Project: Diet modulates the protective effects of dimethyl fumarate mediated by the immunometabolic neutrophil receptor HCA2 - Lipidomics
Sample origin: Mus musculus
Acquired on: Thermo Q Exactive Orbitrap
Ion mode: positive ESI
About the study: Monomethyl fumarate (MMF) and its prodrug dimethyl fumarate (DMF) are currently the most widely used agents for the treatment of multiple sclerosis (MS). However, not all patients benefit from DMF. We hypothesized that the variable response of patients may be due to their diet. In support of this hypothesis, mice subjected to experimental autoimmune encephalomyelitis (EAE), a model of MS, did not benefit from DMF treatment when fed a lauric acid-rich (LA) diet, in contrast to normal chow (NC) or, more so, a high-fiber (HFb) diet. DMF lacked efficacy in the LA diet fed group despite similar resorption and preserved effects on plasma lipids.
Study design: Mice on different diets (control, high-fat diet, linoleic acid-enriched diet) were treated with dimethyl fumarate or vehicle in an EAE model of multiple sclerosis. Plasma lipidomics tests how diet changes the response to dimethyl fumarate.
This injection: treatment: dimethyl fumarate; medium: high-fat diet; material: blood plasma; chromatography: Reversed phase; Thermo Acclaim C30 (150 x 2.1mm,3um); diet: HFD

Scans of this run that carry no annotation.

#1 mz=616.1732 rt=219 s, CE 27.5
[61.9067, 16], [89.0599, 53], [91.9485, 12], [91.9536, 13], [133.0866, 26], [309.2801, 30], [557.1652, 267], [616.1788, 999]

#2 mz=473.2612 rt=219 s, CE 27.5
[63.0487, 63], [91.9499, 247], [91.9555, 119], [146.9822, 362], [327.2892, 309], [473.2652, 999]

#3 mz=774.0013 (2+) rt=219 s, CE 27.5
[133.0863, 385], [177.1125, 123], [309.2795, 999]

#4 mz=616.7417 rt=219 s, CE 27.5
[61.9069, 48], [89.0602, 117], [91.9499, 97], [133.0867, 82], [309.2824, 93], [310.2829, 48], [498.1532, 41], [513.1934, 44], [557.1655, 999], [558.1675, 298]

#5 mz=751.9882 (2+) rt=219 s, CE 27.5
[111.0445, 70], [131.0701, 59], [133.0863, 556], [137.0604, 63], [155.0705, 52], [175.0972, 42], [177.1127, 134], [309.2795, 999]

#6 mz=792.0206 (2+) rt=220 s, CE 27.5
[133.0858, 276], [155.3604, 45], [177.1125, 119], [199.3619, 49], [239.7494, 61], [273.4743, 64], [283.2639, 999], [284.2675, 196], [324.4860, 62], [376.2056, 62], [545.4353, 65], [589.1505, 70], [1064.6160, 82]

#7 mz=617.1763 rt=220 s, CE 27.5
[89.0602, 13], [91.9511, 37], [104.1075, 14], [133.0864, 18], [309.2815, 14], [499.1535, 15], [557.1657, 23], [558.1676, 306], [617.1820, 999]

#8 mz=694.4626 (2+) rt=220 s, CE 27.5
[98.8437, 59], [101.7279, 62], [111.0443, 134], [133.0864, 897], [174.4135, 75], [177.1127, 202], [184.0739, 68], [243.1238, 91], [287.1486, 81], [309.2791, 999], [331.1763, 72], [374.4354, 63], [391.4185, 62], [1114.5779, 71]

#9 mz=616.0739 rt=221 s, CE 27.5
[61.9069, 60], [89.0600, 122], [91.9532, 62], [309.2806, 78], [557.1656, 999]

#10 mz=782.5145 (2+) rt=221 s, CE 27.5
[133.0864, 279], [177.1125, 90], [309.2796, 999], [310.2825, 58]

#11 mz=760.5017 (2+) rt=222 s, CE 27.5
[111.0445, 42], [133.0864, 409], [155.0710, 46], [177.1127, 120], [309.2795, 999], [310.2837, 57]

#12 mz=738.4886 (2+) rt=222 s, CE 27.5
[111.0442, 47], [133.0864, 406], [137.0602, 43], [155.0704, 47], [177.1127, 117], [287.1488, 41], [309.2796, 999], [310.2836, 70]

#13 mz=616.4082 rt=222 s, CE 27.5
[61.9066, 47], [89.0601, 102], [133.0868, 44], [557.1656, 999]

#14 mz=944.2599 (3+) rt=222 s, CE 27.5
[199.7707, 245], [217.1650, 268], [309.2807, 499], [311.2955, 999], [339.5340, 291], [360.8177, 311], [367.6411, 358], [387.3795, 330], [644.3467, 399], [2068.5386, 494]

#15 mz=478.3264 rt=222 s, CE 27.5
[54.9747, 189], [74.0762, 248], [79.0905, 216], [86.0968, 910], [90.9218, 242], [91.9488, 559], [91.9538, 462], [185.7997, 250], [217.2344, 260], [353.2713, 271], [403.3119, 274], [478.3313, 999]

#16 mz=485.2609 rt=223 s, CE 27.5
[80.9081, 482], [91.9482, 542], [91.9534, 999], [104.1073, 930], [146.9821, 574], [485.2667, 787]

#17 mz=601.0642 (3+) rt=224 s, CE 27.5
[129.2304, 93], [161.3989, 110], [184.0743, 999], [341.3064, 618], [402.6956, 152], [405.8601, 172], [430.6472, 190], [498.7994, 161], [544.4487, 170], [739.7116, 210], [1527.6436, 241]

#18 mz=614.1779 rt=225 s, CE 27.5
[70.0270, 53], [91.9482, 121], [91.9541, 142], [91.9843, 53], [118.8824, 63], [279.2762, 75], [290.9205, 58], [511.2133, 64], [555.1691, 261], [614.1825, 999]

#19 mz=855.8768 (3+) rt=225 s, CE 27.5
[309.2797, 348], [311.2961, 999], [365.3319, 183], [539.0961, 208], [811.1251, 241], [1145.2032, 251], [2134.7134, 298]

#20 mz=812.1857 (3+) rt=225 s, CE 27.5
[185.7506, 256], [230.9115, 233], [309.2786, 716], [311.2954, 999], [477.1215, 303], [539.1072, 367], [1909.7308, 390]

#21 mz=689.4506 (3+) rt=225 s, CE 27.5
[161.1690, 159], [175.9772, 167], [177.1120, 186], [184.0736, 186], [257.5219, 188], [309.2802, 999], [405.4076, 239], [708.3800, 308], [725.9415, 260], [760.2192, 318], [1905.9391, 321]

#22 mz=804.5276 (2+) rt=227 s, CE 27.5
[133.0863, 285], [177.1126, 78], [309.2794, 999], [310.2828, 41]

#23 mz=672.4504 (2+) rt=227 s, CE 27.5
[99.9811, 81], [133.0865, 384], [146.9822, 214], [150.0530, 71], [177.1128, 118], [184.0743, 333], [222.6263, 81], [232.4335, 76], [309.2789, 873], [487.2801, 144], [489.3571, 999], [549.4182, 90], [613.3508, 609]

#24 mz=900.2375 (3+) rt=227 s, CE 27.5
[191.1971, 84], [194.3945, 105], [195.7585, 89], [292.3803, 103], [309.2784, 162], [311.2949, 999], [312.3010, 123], [357.4870, 106], [487.2811, 191], [546.3531, 254], [569.3314, 118], [767.7467, 147], [1028.1029, 167], [1686.6754, 154]

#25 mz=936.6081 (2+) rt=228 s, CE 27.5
[133.0860, 400], [161.9625, 100], [169.8703, 88], [279.6339, 114], [287.2927, 116], [302.6891, 109], [305.4760, 110], [309.2796, 999], [310.2839, 163], [364.3528, 124], [528.2684, 135], [1066.0778, 158], [1514.9459, 180], [1626.0997, 186]

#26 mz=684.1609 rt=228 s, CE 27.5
[70.0343, 338], [89.0602, 999], [91.9482, 619], [91.9542, 796], [133.0863, 659], [461.4244, 422], [521.1416, 418], [643.3987, 448]

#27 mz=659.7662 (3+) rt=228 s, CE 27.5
[155.8590, 150], [157.6604, 115], [177.1104, 161], [246.9521, 138], [261.7366, 147], [309.2801, 433], [345.7751, 169], [488.2846, 211], [538.7576, 190], [547.3585, 490], [617.1924, 227], [618.1855, 999], [1244.9932, 207], [1317.6616, 220]

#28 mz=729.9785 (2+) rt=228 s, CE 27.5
[111.0444, 43], [131.0711, 45], [133.0862, 467], [137.0598, 47], [177.1131, 86], [184.0738, 81], [194.2857, 41], [243.1262, 61], [286.3851, 43], [309.2798, 999], [310.2851, 70], [445.3533, 45], [667.1594, 43], [678.1257, 43]

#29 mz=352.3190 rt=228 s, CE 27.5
[65.0147, 188], [81.0701, 215], [89.0768, 178], [91.9521, 999], [127.9498, 200], [277.2019, 213]

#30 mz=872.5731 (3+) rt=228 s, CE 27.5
[180.8867, 190], [184.0733, 231], [187.2836, 154], [205.1582, 185], [206.3887, 170], [309.2788, 999], [310.2829, 499], [311.2947, 459], [318.0821, 238], [327.2052, 208], [410.9355, 215], [475.3677, 217], [1610.7324, 332], [1984.9454, 330]
